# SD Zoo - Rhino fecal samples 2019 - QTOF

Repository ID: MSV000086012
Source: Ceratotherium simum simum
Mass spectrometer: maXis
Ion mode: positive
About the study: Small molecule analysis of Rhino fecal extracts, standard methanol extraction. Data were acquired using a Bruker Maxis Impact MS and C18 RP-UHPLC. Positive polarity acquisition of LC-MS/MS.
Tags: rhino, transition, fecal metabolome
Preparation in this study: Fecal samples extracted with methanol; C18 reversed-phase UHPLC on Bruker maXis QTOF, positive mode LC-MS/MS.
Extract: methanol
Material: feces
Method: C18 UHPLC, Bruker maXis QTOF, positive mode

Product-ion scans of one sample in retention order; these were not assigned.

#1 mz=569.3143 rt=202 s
243.0660  5
271.0267  5
569.3152  100

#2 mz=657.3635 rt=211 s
255.1027  5
281.0858  5
303.0934  5
306.0408  6
339.0853  50
339.1502  6
340.0915  8
345.1712  5
355.0600  5
385.1763  5
413.0760  6
657.3682  100

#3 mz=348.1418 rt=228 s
101.0610  11
123.0781  6
157.0195  13
178.0820  6
218.1184  7
230.1532  100
231.1567  17
248.1637  20
249.1687  7

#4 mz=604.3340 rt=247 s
152.0647  4
235.1174  4
283.1122  7
309.1440  4
311.1462  5
330.1301  5
604.3384  100

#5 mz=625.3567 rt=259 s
393.9718  4
475.9912  3
477.9907  5
540.0071  13
541.0073  3
558.0159  4
622.0284  100
623.0323  23

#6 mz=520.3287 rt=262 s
80.0548  4
89.0586  8
97.0644  4
102.0675  6
123.0430  4
149.1024  4
221.1125  4
337.0381  4
402.2556  5
403.2680  4
518.3066  4
520.3273  100

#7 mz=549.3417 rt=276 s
121.0603  4
139.0058  4
169.0861  4
219.0620  3
261.1054  4
299.1758  46
300.1834  100
301.1865  20
309.1311  5
323.1492  3
403.1979  4
424.2600  15
425.2657  23
426.2741  7
549.3405  26

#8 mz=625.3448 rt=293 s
475.9919  3
477.9928  6
540.0068  13
541.0102  3
558.0161  5
622.0286  100
623.0314  25

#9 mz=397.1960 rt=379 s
97.0644  5
111.0788  5
123.0404  10
123.0791  4
137.0961  4
147.1156  4
149.0943  4
149.1326  5
193.0877  6
209.0760  10
237.1089  6
395.2107  6
397.2000  100

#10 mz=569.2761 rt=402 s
123.0442  13
123.0808  8
137.0564  9
181.0855  12
195.0991  5
209.0788  5
237.1061  5
267.1213  8
297.1267  5
311.1465  6
323.1473  5
325.1545  5
497.2948  5
550.2562  7
566.3674  6
567.2582  13
567.3582  7
569.2756  100

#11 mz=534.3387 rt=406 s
89.0598  3
123.0421  11
123.0815  2
133.0857  10
137.0552  4
138.0629  2
165.0513  3
166.0905  2
181.0822  2
197.0796  4
223.1337  2
235.1281  2
242.8665  2
255.1181  5
531.3099  2
531.8261  3
532.3259  2
534.3370  100

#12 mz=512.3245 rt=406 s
89.0588  3
93.0683  3
123.0414  7
133.0857  6
137.0585  3
177.0896  4
177.1130  7
181.0840  5
193.0847  4
195.0999  5
197.0755  4
223.0983  3
237.1077  8
267.1200  6
307.1491  3
509.3174  6
509.3671  3
512.3253  100

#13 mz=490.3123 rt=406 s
89.0609  7
102.0676  3
123.0418  2
133.0875  8
137.0562  3
144.0739  2
181.0860  3
209.0785  5
211.0935  3
265.1353  3
327.2227  2
403.2084  4
405.2000  8
423.2088  11
441.2141  4
487.2956  7
487.8045  6
490.3111  100

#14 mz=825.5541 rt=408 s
89.0561  1
101.0648  1
195.0974  1
197.0805  1
209.0744  1
221.1171  1
223.0927  1
235.1384  1
253.1413  1
255.1211  1
267.1176  1
334.1758  1
353.1896  1
411.2165  2
429.1865  1
439.2253  1
823.3986  1
825.5551  100

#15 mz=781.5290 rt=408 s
123.0403  1
133.0853  1
137.0570  1
165.0541  1
211.0932  1
411.2130  1
779.5189  1
781.5287  100

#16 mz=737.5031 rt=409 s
133.0835  1
137.0567  1
197.0796  1
311.1477  1
411.2192  1
421.2220  1
735.4600  1
737.5020  100

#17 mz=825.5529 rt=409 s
123.0424  1
133.0852  1
137.0610  1
195.1009  1
209.0832  1
269.1392  1
291.0822  1
369.1903  1
411.2154  1
439.2340  1
825.5543  100

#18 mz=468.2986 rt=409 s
89.0592  7
98.9830  4
121.1025  5
123.0424  11
123.0783  6
133.0992  5
137.0570  5
149.0957  4
157.0184  4
179.0640  4
191.1013  4
223.0930  5
237.1082  5
381.1959  5
411.2208  10
465.3006  7
465.7862  5
468.2967  100

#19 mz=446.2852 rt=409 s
89.0595  9
97.0647  11
109.1003  6
121.0643  7
123.0415  10
123.0791  5
131.0855  5
133.0869  9
135.1184  8
137.0581  5
145.1022  5
159.1063  6
255.1225  7
405.1967  7
406.2042  5
423.2098  14
443.2731  6
446.2845  100

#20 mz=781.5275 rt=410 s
123.0420  1
123.0808  1
181.0839  1
209.0774  1
271.1165  1
367.1778  1
779.3565  1
781.5284  100

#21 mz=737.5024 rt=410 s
123.0400  1
137.0566  1
181.0833  1
197.0811  1
211.0930  1
237.1087  1
735.7842  1
737.5026  100

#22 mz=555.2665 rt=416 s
91.0524  8
123.0414  19
137.0564  9
139.0724  14
179.1082  8
181.0847  15
209.0773  11
237.1106  8
253.1015  8
295.1427  8
309.1709  11
311.1502  13
465.2313  18
523.2787  8
525.2909  10
552.2566  14
553.2785  100
555.2603  51

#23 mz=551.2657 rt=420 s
123.0422  3
123.0830  2
237.1081  2
449.2017  2
450.2434  1
463.2162  3
478.2412  1
479.2788  3
480.2848  2
493.1956  2
495.2426  2
509.2545  3
521.2581  2
522.2264  27
523.2312  15
524.2285  2
524.2745  5
551.2664  100

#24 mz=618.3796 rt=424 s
123.0405  8
181.0848  10
209.0798  11
237.1089  12
255.1181  8
311.1454  7
329.9561  7
333.1910  7
351.9634  8
393.9707  20
413.9798  14
415.9733  15
455.9865  16
475.9919  24
477.9913  36
540.0072  100
558.0151  31
618.3755  100

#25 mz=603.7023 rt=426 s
97.0631  10
123.0408  30
133.0861  22
137.0575  19
177.1107  23
181.0854  13
195.0997  15
207.1000  11
209.0781  23
237.1100  16
267.1211  10
309.1349  13
313.1646  17
600.3812  42
600.8798  49
601.3145  12
601.3528  20
603.7031  100

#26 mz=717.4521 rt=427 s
89.0616  2
97.0666  2
109.1024  2
123.0411  8
131.0695  2
133.0835  5
137.0624  2
155.0706  2
177.1120  2
195.0991  2
197.0754  4
209.0825  4
253.1041  3
255.1218  3
309.1517  2
353.1561  3
715.3647  4
717.4514  100

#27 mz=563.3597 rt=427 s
89.0610  5
109.0981  4
123.0420  7
133.0854  7
169.0858  4
177.1104  4
193.0850  4
197.0829  3
209.0767  5
211.0961  4
221.0780  5
255.1241  3
265.1146  4
267.1240  4
560.0054  4
560.3467  6
561.3982  100
563.3580  82

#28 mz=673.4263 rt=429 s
89.0588  3
123.0420  3
133.0879  3
137.0596  1
177.1099  2
179.0704  2
181.0866  3
193.0836  2
207.0976  1
209.0802  3
255.1220  2
295.1524  1
353.1932  1
427.2292  1
647.3896  2
671.3186  2
671.3881  2
673.4241  100

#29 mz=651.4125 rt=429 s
89.0596  2
133.0875  4
137.0597  2
165.1275  2
177.0925  2
177.1100  2
181.0831  4
197.0779  2
209.0757  2
223.0967  2
251.1274  2
311.1462  2
329.1551  2
633.0516  2
648.3922  2
649.3564  2
649.4553  9
651.4116  100

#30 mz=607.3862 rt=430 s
89.0585  2
123.0395  2
133.0867  4
137.0580  3
165.0526  2
165.0927  1
181.0838  2
197.0796  4
209.0790  2
267.0875  1
271.1181  1
309.1300  2
311.1425  1
323.1451  2
604.0372  3
604.3823  2
605.4258  11
607.3857  100

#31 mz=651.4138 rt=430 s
89.0583  2
123.0405  4
177.1138  2
181.0841  2
193.0804  2
195.1009  2
197.0787  2
209.0767  4
237.1103  2
239.1201  2
255.1163  2
351.1798  2
607.3883  2
648.0482  2
648.4169  2
649.3497  2
649.4453  20
651.4113  100

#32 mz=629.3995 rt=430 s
89.0606  5
121.0638  2
123.0395  6
133.0857  4
137.0566  3
165.0547  2
177.1115  3
181.0811  4
197.0793  2
211.0957  3
225.1085  2
255.1225  2
267.1198  2
311.1434  2
329.1591  3
353.1590  2
626.3994  2
629.3989  100

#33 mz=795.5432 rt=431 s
123.0399  2
137.0575  2
177.0879  1
181.0830  2
193.0801  2
195.1011  2
197.0790  2
235.1385  1
253.1044  1
267.1213  1
325.1490  1
327.1463  1
381.1891  1
403.1946  1
415.1953  1
793.3801  1
793.5327  3
795.5436  100

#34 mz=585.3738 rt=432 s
123.0411  4
123.0805  2
133.0849  4
137.0591  2
177.1121  2
179.0678  2
181.0839  2
195.0980  4
197.0786  3
209.0759  2
221.1148  2
251.1259  2
269.1360  2
311.1483  2
339.1419  2
582.3627  2
583.2666  3
585.3712  100

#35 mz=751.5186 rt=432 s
97.0656  1
123.0402  2
137.0568  3
193.0808  1
197.0761  2
209.0762  1
237.1105  2
239.0871  1
253.1390  1
255.1187  1
265.1757  1
271.1201  1
283.1124  1
295.1555  1
329.1548  2
423.1921  1
749.4161  1
751.5178  100

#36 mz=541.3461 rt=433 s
89.0590  3
123.0424  3
123.0806  3
161.0960  3
163.0730  2
177.0889  3
181.0845  4
197.0779  3
207.0993  3
209.0780  3
223.1002  5
237.1138  3
253.1365  3
281.1369  2
538.2654  3
539.2795  3
539.3323  2
541.3462  100

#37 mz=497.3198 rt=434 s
87.0424  4
99.0455  3
123.0410  5
123.0781  3
133.0882  3
137.0572  3
155.0085  3
179.0706  4
181.0825  12
193.0810  5
197.0782  6
237.1090  6
267.1226  5
269.1347  3
309.1678  3
494.3117  5
495.3475  6
497.3194  100

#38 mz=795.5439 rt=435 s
123.0405  2
137.0556  1
181.0850  1
193.0825  1
197.0803  1
209.0770  1
211.0918  1
221.1163  1
223.0959  1
237.1125  1
239.1239  1
255.1177  1
267.1206  1
335.1925  1
437.2146  1
761.9857  1
793.5208  1
795.5435  100

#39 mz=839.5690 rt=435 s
123.0409  2
137.0583  1
181.0829  1
195.0985  1
197.0790  1
221.0779  1
221.1168  1
237.1128  1
249.1409  1
269.1373  1
361.1794  1
373.1539  1
387.1966  1
409.2254  1
443.2236  1
461.2435  1
837.4642  1
839.5704  100

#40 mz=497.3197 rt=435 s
89.0591  5
123.0412  21
133.0855  3
137.0565  3
163.0721  5
181.0822  12
183.0613  4
193.0833  7
195.1004  4
197.0780  5
209.0784  11
223.0934  4
237.1101  4
253.1057  5
295.1513  8
495.2540  3
495.3427  10
497.3195  100

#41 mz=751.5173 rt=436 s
123.0428  1
166.0578  1
197.0819  1
221.1160  1
237.1080  1
267.1219  1
351.1744  1
749.4324  1
751.5189  100

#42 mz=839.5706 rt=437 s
123.0430  3
181.0888  1
193.0817  1
195.1004  1
197.0775  1
205.0876  1
209.0803  1
211.0938  1
223.1015  1
237.1099  1
249.1138  1
271.1181  1
291.1579  1
349.1652  1
453.2094  1
459.2210  1
837.4541  1
839.5693  100

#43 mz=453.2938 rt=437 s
109.1009  13
123.0800  10
125.0956  8
137.0997  8
165.0546  10
179.0692  8
209.0794  11
223.0975  8
237.1082  11
267.1151  8
307.1530  9
323.1495  9
399.3228  9
450.7872  9
451.1985  8
451.2705  8
451.3030  10
453.2909  100

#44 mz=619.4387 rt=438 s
123.0418  1
209.0767  2
309.9510  1
329.9582  1
331.9565  1
351.9602  1
353.9588  1
393.9738  3
395.9637  1
413.9768  2
415.9749  3
455.9904  3
457.9823  1
475.9899  3
477.9891  7
540.0054  18
558.0173  7
619.4398  100

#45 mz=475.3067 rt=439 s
89.0613  7
107.0874  7
113.0598  5
121.0997  15
123.0407  17
123.0827  7
137.0585  9
161.1333  5
181.0839  8
191.0684  5
193.0823  11
223.0914  7
325.1602  6
417.3008  7
472.8015  5
473.3074  12
473.3546  6
475.3074  100

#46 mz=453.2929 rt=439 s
80.0543  9
89.0605  11
123.0426  10
123.0794  7
141.0556  7
163.0725  7
179.1046  10
209.0777  15
211.0934  7
223.0948  7
251.0868  11
267.1204  12
279.1180  9
295.1520  10
323.1463  9
450.7887  9
451.2372  11
453.2936  100

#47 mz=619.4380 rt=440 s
123.0424  2
197.0779  1
274.9287  1
331.9537  1
351.9615  2
393.9710  4
395.9647  1
413.9768  2
415.9697  2
455.9875  3
457.9832  1
475.9951  3
477.9883  5
494.0047  1
540.0062  22
541.0081  2
558.0154  6
619.4396  100

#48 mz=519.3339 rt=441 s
109.0994  4
123.0404  7
123.0798  6
137.0565  4
138.0642  6
151.1139  4
153.0538  6
161.1350  4
181.0852  8
195.1013  5
223.0923  6
233.0760  4
237.1108  6
239.0894  3
255.1200  4
517.3026  7
517.3464  10
519.3326  100

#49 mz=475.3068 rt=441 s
89.0615  7
105.0696  5
121.0655  6
123.0431  12
133.0914  9
135.1163  7
137.0586  6
145.0996  5
177.0912  7
181.0838  13
183.0636  8
211.1009  6
223.0927  6
433.3090  5
472.3081  6
472.8022  7
473.3334  17
475.3077  100

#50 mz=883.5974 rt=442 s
123.0409  1
123.0806  2
179.0670  2
181.0826  2
195.0963  1
197.0793  3
223.0366  1
223.0938  2
237.1101  3
251.0906  2
255.1143  2
271.1135  2
311.1430  2
385.1882  1
425.2095  2
426.2180  1
881.5352  3
883.5952  100

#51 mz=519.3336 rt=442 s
123.0406  7
123.0795  9
133.0851  8
153.0899  10
165.0525  7
180.0723  6
181.0827  11
183.0640  7
193.1226  5
197.0813  7
209.0797  9
237.1096  7
238.1174  6
255.1237  14
517.2609  6
517.2992  14
517.3596  11
519.3298  100

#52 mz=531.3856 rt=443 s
123.0415  11
123.0804  2
135.0791  2
137.0584  3
138.0408  1
139.0730  2
165.0908  1
177.1626  2
179.0671  3
181.0825  3
195.1011  2
197.0794  2
209.0769  3
211.0938  2
239.1230  2
251.1247  2
253.1028  2
531.3869  100

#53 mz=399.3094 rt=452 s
105.0671  3
113.0597  3
121.0629  4
121.0979  3
123.0400  7
137.0567  7
163.1482  4
169.0562  3
177.0900  3
177.1280  3
193.0901  3
195.1039  3
209.0787  11
237.1098  4
255.1220  3
309.1735  3
381.3169  3
399.3091  100

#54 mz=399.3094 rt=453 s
109.1000  5
121.0635  5
123.0428  23
123.0817  10
123.1158  5
133.1000  4
135.0795  15
137.0583  9
143.0923  4
181.0826  8
183.0606  5
207.0977  7
209.0803  15
235.1338  5
267.1140  7
287.1304  8
311.2993  5
399.3096  100

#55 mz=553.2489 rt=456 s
123.0413  7
181.0827  5
237.1109  4
265.1092  3
454.2371  3
478.2347  13
479.2357  5
481.2630  5
509.2554  18
510.2439  6
523.2636  5
524.2419  4
525.2498  16
526.2548  5
535.2484  5
536.2314  3
551.2649  100
553.2494  44

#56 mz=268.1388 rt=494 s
181.0830  18
188.0852  31
195.0910  64
196.0999  18
197.1070  19
202.1002  100
203.1089  44
204.1160  33
209.1044  63
210.1148  50
216.0979  51
217.1214  29
223.1052  48
224.1128  18
224.1323  21
230.1116  18
231.1381  21
238.1295  86

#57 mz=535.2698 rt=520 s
121.0639  3
123.0423  12
123.0812  4
137.0576  7
177.0879  3
179.0727  3
181.0829  3
197.0791  4
209.0802  3
237.1091  5
255.1206  8
261.1423  3
343.1747  3
463.2824  4
476.2566  3
533.3795  4
533.4260  3
535.2702  100

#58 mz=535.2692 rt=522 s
123.0408  11
124.0471  3
137.0581  3
139.0719  3
153.0505  3
179.1034  3
181.0831  5
183.0614  3
195.0981  5
197.0801  4
209.0771  3
219.1020  4
255.1218  10
403.1889  3
476.2585  6
533.2700  4
533.3864  5
535.2717  100

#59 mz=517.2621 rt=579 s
123.0411  74
123.0833  18
137.0575  58
165.0504  24
179.0688  23
181.0841  56
183.0633  23
193.0845  24
195.0988  30
197.0781  39
235.1327  18
237.1098  28
255.1210  43
256.1227  19
459.4199  21
515.3749  20
515.4421  100
517.2584  24

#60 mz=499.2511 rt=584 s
123.0413  100
123.0798  32
137.0581  22
179.1056  27
181.0837  58
193.0834  29
195.0983  40
197.0790  45
209.0802  32
223.0945  28
235.1327  30
237.1121  35
251.1273  28
253.1426  22
255.1197  28
295.1512  25
309.1681  26
499.2507  31

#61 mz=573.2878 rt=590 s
123.0415  100
137.0568  42
179.0694  25
181.0839  52
195.0983  52
197.0782  77
223.0921  26
237.1108  44
253.1404  24
255.1213  43
267.1213  23
269.1382  22
271.1171  22
295.1506  32
309.1689  24
311.1458  36
329.1566  40
573.2939  33

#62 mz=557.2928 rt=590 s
123.0422  100
137.0570  40
179.0677  25
179.1057  25
181.0827  63
183.0618  22
193.0824  39
195.0984  51
197.0784  60
209.0783  37
223.0944  46
235.1285  26
237.1107  46
251.1270  33
255.1206  52
295.1476  38
311.1460  42
555.2658  22

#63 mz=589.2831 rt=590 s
123.0415  100
137.0578  48
181.0849  57
183.0615  37
195.0987  32
197.0771  63
209.0784  22
211.0947  27
237.1096  23
251.1238  29
255.1185  47
295.1501  25
327.1416  19
329.1562  68
587.3021  22
587.3921  22
587.4958  55
587.5468  45

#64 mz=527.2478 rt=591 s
123.0412  100
137.0570  24
163.0723  15
181.0832  45
193.0861  17
197.0806  25
207.0989  19
209.0797  59
221.1152  17
223.0958  32
235.1323  29
237.1091  32
251.1284  14
267.1210  18
279.1201  18
281.1359  16
297.1330  16
525.2869  16

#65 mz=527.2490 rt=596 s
123.0416  100
137.0575  46
177.0891  21
179.1044  20
181.0831  53
193.0817  25
195.1002  20
197.0790  32
209.0800  41
211.0946  31
221.1143  22
223.0946  38
235.1315  21
237.1109  34
251.1263  25
267.1191  24
283.1144  21
525.2989  26

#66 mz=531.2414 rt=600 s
123.0411  100
137.0565  39
165.0551  15
179.0647  18
181.0830  33
183.0617  29
193.0838  27
195.1005  24
197.0789  44
209.0774  22
211.0921  27
237.1113  21
251.1249  19
255.1223  47
267.1239  19
269.1345  14
529.3958  14
529.4572  55

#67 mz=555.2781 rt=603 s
123.0418  100
137.0562  28
163.0732  26
181.0833  49
195.1008  45
197.0785  35
209.0768  25
223.0934  25
235.1304  22
237.1107  48
251.0917  27
251.1246  23
253.1046  20
293.1364  29
295.1519  27
309.1657  23
553.2858  29
555.2769  22

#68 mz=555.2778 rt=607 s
123.0413  100
137.0573  43
163.0740  35
177.0871  40
179.0682  27
181.0839  52
195.1003  48
197.0795  41
209.0785  58
223.0929  35
235.1295  28
237.1094  55
239.0912  27
255.1190  27
295.1547  33
311.1501  34
553.2925  37
555.2761  37

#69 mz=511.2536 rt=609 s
121.0603  20
123.0422  100
137.0570  36
179.0668  27
181.0831  51
193.0842  35
195.1023  25
197.0792  33
209.0789  50
211.0954  21
223.0949  41
237.1091  40
251.1227  20
265.1059  19
267.1219  45
325.1623  18
381.1882  18
509.2831  20

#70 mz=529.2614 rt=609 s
123.0422  100
137.0583  47
179.0674  20
181.0849  42
193.0834  23
195.0978  25
197.0785  46
209.0768  36
211.0965  27
221.1165  26
223.0962  30
237.1102  29
253.1068  18
255.1203  40
267.1199  28
341.1560  16
527.2859  20
529.2660  19

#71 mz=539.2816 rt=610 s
123.0412  100
137.0575  33
163.0736  21
179.0673  23
179.1054  22
181.0840  60
193.0828  22
195.0979  32
209.0777  37
235.1304  31
237.1100  47
251.1265  29
277.1427  23
282.2816  23
295.1508  46
353.1947  24
537.2654  33
539.2837  29

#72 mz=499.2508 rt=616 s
121.0636  32
123.0419  89
137.0591  34
163.0733  30
177.0897  40
179.0674  37
181.0834  100
183.0629  31
193.0834  40
195.0975  62
197.0796  40
209.0790  30
223.0942  38
235.1310  31
237.1101  84
255.1201  44
295.1519  37
309.1673  35

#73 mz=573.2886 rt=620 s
123.0415  100
137.0571  47
179.0667  25
181.0833  87
183.0637  45
195.0986  43
197.0785  56
209.0773  29
223.0938  26
237.1096  54
255.1200  37
267.1214  29
295.1512  32
309.1691  25
313.1642  25
329.1585  42
571.3099  28
571.5041  92

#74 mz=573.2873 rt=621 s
123.0408  73
137.0571  47
165.0532  25
181.0839  49
183.0623  23
193.0850  35
195.1005  43
197.0790  37
209.0783  23
235.1298  19
237.1091  41
255.1210  44
267.1209  19
295.1520  23
311.1479  22
313.1644  20
329.1572  42
571.5036  100
